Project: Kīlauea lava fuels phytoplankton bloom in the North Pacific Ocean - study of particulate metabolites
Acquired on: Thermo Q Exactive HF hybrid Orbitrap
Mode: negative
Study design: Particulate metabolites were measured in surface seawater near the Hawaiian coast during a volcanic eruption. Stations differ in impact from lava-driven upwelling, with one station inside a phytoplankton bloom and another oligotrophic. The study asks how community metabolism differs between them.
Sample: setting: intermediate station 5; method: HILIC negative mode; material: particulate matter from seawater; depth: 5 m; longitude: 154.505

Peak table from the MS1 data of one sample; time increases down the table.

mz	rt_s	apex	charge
326.8479	594	4.8e4	-
293.8914	595	8.0e4	-
60.9743	595	6.2e4	-
242.1035	595	6.1e4	-
61.0098	595	5.1e4	-
342.8387	595	5.0e4	-
216.8562	596	5.9e4	-
150.9496	596	5.7e4	-
60.8693	597	1.3e5	-
289.9091	597	1.2e5	-
242.7868	597	1.1e5	-
311.9024	597	8.2e4	-
605.5423	597	5.8e4	-
315.9055	597	5.1e4	-
103.0390	597	5.0e4	-
60.9832	598	2.5e5	-
290.9063	598	6.9e4	-
128.5150	598	5.1e4	-
344.8361	598	2.9e4	-
233.9242	599	2.8e5	-
60.9667	599	5.3e4	-
424.8568	599	5.3e4	-
101.0233	599	3.4e4	-
168.9159	600	1.5e5	-
127.0755	600	9.1e4	-
197.9576	600	6.7e4	-
214.0812	600	8.4e4	-
196.8013	600	7.7e4	-
187.8829	600	5.0e4	-
284.2674	600	3.8e4	-
61.0360	601	5.7e4	-
61.0271	601	5.3e4	-
214.9368	602	3.1e5	-
171.0656	602	2.3e5	-
110.8980	602	5.5e4	-
310.9025	603	3.3e5	-
154.9466	603	3.0e5	-
234.9217	603	2.1e5	-
194.8035	603	1.2e5	-
216.9340	603	9.4e4	-
217.1078	603	7.2e4	-
230.9146	603	5.5e4	-
136.8768	603	5.3e4	-
372.8661	603	5.3e4	-
112.9982	603	4.5e4	-
268.9018	604	2.0e5	-
346.8797	604	1.3e5	-
308.8602	604	1.2e5	-
60.8694	604	1.2e5	-
306.8630	604	1.1e5	-
227.7047	604	8.4e4	-
228.9173	604	6.8e4	-
294.8886	604	5.6e4	-
114.9352	605	2.3e5	-
366.8867	605	1.8e5	-
365.8893	605	1.1e5	-
442.8673	605	9.4e4	-
206.8223	605	5.0e4	-
180.8590	605	4.8e4	-
233.1545	605	4.7e4	-
127.0503	605	3.6e4	-
430.8363	606	7.9e4	-
263.0215	606	5.0e4	-
188.8475	606	3.0e4	-
187.0971	607	1.9e5	-
128.8640	607	8.4e4	-
216.8563	607	5.3e4	-
132.8569	607	4.7e4	-
352.8588	607	4.7e4	-
262.7843	607	3.9e4	-
170.9962	608	2.0e5	-
61.0007	608	1.7e5	-
347.8787	608	5.2e4	-
132.0556	608	4.7e4	-
88.0392	608	3.4e4	-
170.9131	609	1.5e5	-
128.5151	609	7.7e4	-
227.7083	609	5.8e4	-
346.8702	609	5.0e4	-
228.0698	609	4.3e4	-
248.9250	610	1.1e5	-
184.8936	610	4.5e4	-
269.9013	610	4.1e4	-
169.9166	610	3.8e4	-
204.8252	610	9.3e4	-
245.0435	611	8.1e4	-
192.8056	611	7.5e4	-
138.8745	611	6.6e4	-
152.8557	611	3.6e4	-
79.9561	612	5.5e4	-
314.7264	612	4.4e4	-
168.8355	612	4.2e4	-
367.8865	612	3.8e4	-
137.8908	612	3.6e4	-
60.9831	613	1.3e5	-
250.9219	613	9.3e4	-
107.0352	613	7.9e4	-
302.0291	613	6.4e4	-
292.8684	613	4.6e4	-
137.9395	613	4.2e4	-
370.8692	614	2.2e5	-
96.9210	614	1.2e5	-
444.8643	614	4.4e4	-
60.9665	614	2.8e4	-
270.8988	615	9.1e4	-
342.0003	615	8.9e4	-
347.1386	615	4.4e4	-
304.0265	615	4.2e4	-
316.7230	615	3.9e4	-
204.0298	615	3.9e4	-
200.0925	616	1.1e5	-
182.0816	616	9.1e4	-
167.0578	616	7.5e4	-
226.0720	616	7.3e4	-
168.0659	616	5.5e4	-
61.0035	616	4.9e4	-
130.9561	616	4.6e4	-
172.8298	616	4.0e4	-
150.0552	617	3.2e5	-
247.0608	617	1.1e5	-
116.9166	617	4.8e4	-
341.9775	617	3.2e4	-
61.0273	618	4.2e4	-
108.9009	619	7.5e4	-
132.9138	620	3.6e4	-
357.9553	621	5.9e4	-
355.9582	621	5.5e4	-
234.9291	621	5.3e4	-
115.9198	621	3.8e4	-
304.0164	621	2.8e4	-
424.8570	622	4.9e4	-
190.8163	622	4.8e4	-
160.8414	622	4.0e4	-
289.0700	623	3.2e5	-
219.0453	623	1.7e5	-
291.0671	623	1.3e5	-
97.9720	623	2.7e4	-
130.9989	624	3.5e4	-
96.9271	624	3.4e4	-
137.9173	625	5.8e4	-
181.0712	626	5.9e4	-
178.8583	626	3.5e4	-
113.9228	627	1.8e5	-
60.9475	627	3.1e4	-
109.0397	628	5.6e4	-
132.0556	628	4.9e4	-
213.0727	628	4.9e4	-
72.9919	629	3.9e4	-
143.0452	631	6.0e4	-
323.1021	632	1.1e5	-
308.8780	632	5.2e4	-
233.1547	632	4.2e4	-
116.9274	632	3.7e4	-
156.9957	632	3.4e4	-
138.8744	632	2.8e4	-
129.0260	632	2.4e4	-
269.1147	633	4.2e4	-
140.0012	633	3.7e4	-
248.9346	634	8.7e4	-
155.0107	634	7.7e4	-
250.9316	634	7.5e4	-
128.5152	634	7.5e4	-
381.0486	634	5.0e4	-
325.0992	634	4.9e4	-
61.0008	635	7.2e4	-
383.0453	635	3.1e4	-
264.7812	635	2.4e4	-
187.0608	636	1.1e5	-
306.8807	636	3.1e4	-
605.5186	636	2.7e4	-
130.5033	636	8.1e4	-
132.4913	636	4.1e4	-
312.7294	639	4.8e4	-
198.9539	640	2.2e5	-
215.0326	640	1.2e5	-
99.9247	641	9.9e4	-
92.0243	642	4.3e4	-
132.0555	643	9.5e4	-
107.0353	643	8.8e4	-
316.7233	643	4.5e4	-
167.0125	644	7.6e4	-
314.7264	644	5.2e4	-
127.8965	644	5.1e4	-
204.0298	644	4.0e4	-
172.8296	644	3.1e4	-
125.8991	645	1.2e5	-
128.5153	645	7.8e4	-
435.4896	645	4.1e4	-
571.9924	645	3.1e4	-
217.0296	646	4.7e4	-
160.0275	646	4.3e4	-
87.0076	647	6.2e4	-
259.9212	648	5.6e4	-
837.0078	648	1.2e5	-
327.1203	648	1.0e5	-
135.9202	648	5.9e4	-
640.3343	648	5.8e4	-
197.9576	648	5.2e4	-
203.0924	648	4.5e4	-
782.0081	648	4.0e4	-
123.9011	649	2.8e5	-
74.9390	649	2.6e5	-
236.1140	649	1.4e5	-
286.1069	649	1.2e5	-
553.3257	649	9.9e4	-
128.5150	649	9.1e4	-
488.4930	649	6.6e4	-
604.3312	649	4.0e4	-
839.3388	650	1.3e5	-
835.3449	650	8.3e4	-
801.3401	650	6.5e4	-
595.4995	650	4.6e4	-
288.1039	650	4.6e4	-
168.0175	650	4.5e4	-
154.0171	651	2.7e5	-
356.9835	651	2.1e5	-
250.9766	651	1.1e5	-
463.9886	651	9.9e4	-
245.0434	651	9.4e4	-
783.6729	651	9.2e4	3
621.9990	651	8.8e4	-
490.4900	651	8.6e4	-
596.4972	651	6.3e4	-
110.9158	651	6.2e4	-
766.6714	651	5.9e4	-
491.4892	651	5.0e4	-
358.9807	651	4.9e4	-
353.9879	651	4.6e4	-
364.8898	652	2.4e5	-
498.9914	652	2.2e5	-
693.3365	652	2.2e5	-
268.9019	652	2.1e5	-
695.3341	652	2.0e5	-
499.6570	652	1.9e5	-
234.9216	652	1.6e5	-
497.6602	652	1.5e5	-
695.9991	652	1.4e5	-
464.9871	652	1.3e5	-
355.9851	652	1.2e5	-
383.4847	652	1.2e5	-
659.3334	652	1.0e5	-
461.9919	652	9.2e4	-
302.9814	652	8.9e4	-
782.3401	652	8.5e4	-
551.9952	652	8.2e4	-
802.0066	652	8.0e4	-
426.3237	652	6.9e4	-
428.9859	652	6.8e4	-
604.9970	652	5.9e4	-
292.8919	653	2.9e5	-
310.9024	653	2.5e5	-
233.9242	653	2.3e5	-
287.9118	653	1.8e5	-
697.3302	653	1.7e5	-
354.9863	653	1.7e5	-
370.8692	653	1.7e5	-
409.9867	653	1.6e5	-
694.0027	653	1.5e5	-
500.3227	653	1.5e5	-
500.9886	653	1.2e5	-
659.9985	653	1.1e5	-
94.9300	653	7.3e4	-
132.8571	653	7.1e4	-
332.4791	653	6.7e4	-
606.3289	653	6.3e4	-
138.9201	654	3.0e5	-
125.9455	654	2.9e5	-
498.3259	654	1.9e5	-
301.9830	654	1.8e5	-
346.8794	654	1.7e5	-
166.8351	654	1.6e5	-
552.6600	654	1.5e5	-
839.0060	654	1.5e5	-
209.9340	654	1.5e5	-
82.9530	654	1.4e5	-
95.9191	654	1.0e5	-
366.8867	654	1.0e5	-
642.3315	654	9.0e4	-
730.0041	654	8.7e4	-
516.9920	654	8.5e4	3
436.4881	654	8.4e4	-
178.9490	654	7.8e4	-
480.6582	654	7.0e4	-
128.5150	655	1.5e5	-
93.9220	655	1.2e5	-
227.7050	655	1.2e5	-
270.8987	655	9.5e4	-
840.6692	655	7.9e4	-
676.3340	655	7.2e4	-
426.9879	655	6.7e4	-
260.7613	656	1.8e5	-
106.9217	656	1.3e5	-
91.9656	656	1.3e5	-
127.9425	656	1.1e5	-
366.6682	656	9.8e4	-
606.9934	656	9.7e4	-
231.8044	656	8.6e4	-
729.3361	656	8.5e4	-
132.9138	656	8.4e4	-
152.8558	656	7.4e4	-
142.9144	656	6.7e4	-
515.3273	656	6.3e4	-
229.8070	657	3.3e5	-
203.0559	657	2.8e5	-
150.8599	657	2.8e5	-
123.9483	657	2.7e5	-
131.2746	657	2.0e5	-
130.5035	657	2.0e5	-
128.5154	657	1.8e5	-
129.2687	657	1.7e5	-
517.9904	657	1.3e5	-
587.9953	657	9.2e4	-
246.9825	657	9.2e4	-
133.2808	657	8.7e4	-
199.9699	657	8.6e4	-
640.3339	657	8.2e4	-
84.9501	657	8.2e4	-
427.6540	657	7.8e4	-
132.4918	657	7.6e4	-
838.3398	657	7.5e4	-
131.0267	657	6.9e4	-
130.7487	657	6.3e4	-
370.6620	657	6.0e4	-
128.7551	657	5.3e4	-
128.8641	658	2.2e5	-
329.4833	658	1.9e5	-
515.9936	658	1.2e5	-
368.6650	658	1.1e5	-
204.8251	658	7.9e4	-
445.3227	658	7.6e4	-
299.9860	658	7.2e4	-
838.0076	659	2.6e5	-
330.4818	659	2.6e5	-
130.8605	659	2.5e5	-
243.0987	659	2.3e5	-
135.0289	659	2.2e5	-
462.9900	659	1.9e5	-
694.6680	659	1.8e5	-
836.0109	659	1.7e5	-
836.6761	659	1.6e5	-
696.6650	659	1.6e5	-
108.9187	659	1.4e5	-
303.9801	659	1.2e5	-
677.0010	659	1.2e5	-
327.4863	659	1.1e5	-
301.1408	659	1.1e5	-
411.9835	659	1.1e5	-
496.9938	659	1.0e5	-
660.6637	659	9.1e4	-
130.7774	659	6.7e4	-
837.3425	659	2.6e5	-
840.0038	659	2.2e5	-
328.4849	659	1.7e5	-
345.1310	659	1.6e5	-
783.0063	659	1.4e5	-
658.6668	659	9.4e4	-
163.0428	659	8.5e4	-
802.6702	659	8.0e4	-
314.7263	659	7.5e4	-
128.7831	659	5.1e4	-
135.9202	660	1.2e5	-
316.7231	660	8.2e4	-
198.9540	661	1.6e5	-
99.9247	661	1.1e5	-
215.0326	661	1.1e5	-
174.0766	661	1.1e5	-
108.9010	661	6.2e4	-
172.8410	662	3.3e5	-
316.7382	662	3.1e5	-
240.7897	662	2.9e5	-
324.7265	662	2.8e5	-
190.8765	662	2.3e5	-
232.8008	662	1.6e5	-
257.9394	662	1.2e5	-
248.0541	662	7.3e4	-
140.9182	663	2.4e5	-
184.8936	663	1.7e5	-
160.8413	663	1.2e5	-
186.8907	663	1.1e5	-
138.8592	663	1.1e5	-
169.9167	663	1.0e5	-
162.8383	663	9.0e4	-
94.9300	663	7.0e4	-
96.9271	663	4.8e4	-
171.8309	664	2.6e5	-
197.8077	664	2.2e5	-
170.8326	664	2.1e5	-
195.8106	664	1.9e5	-
135.8939	664	1.5e5	-
168.8356	664	1.3e5	-
172.8297	664	1.1e5	-
199.8047	664	1.1e5	-
137.8909	664	5.7e4	-
115.0027	665	1.1e5	-
151.9504	665	1.1e5	-
60.8694	665	8.9e4	-
84.0079	665	8.7e4	-
174.8281	665	5.6e4	-
71.0126	665	5.0e4	-
114.9352	666	1.5e5	-
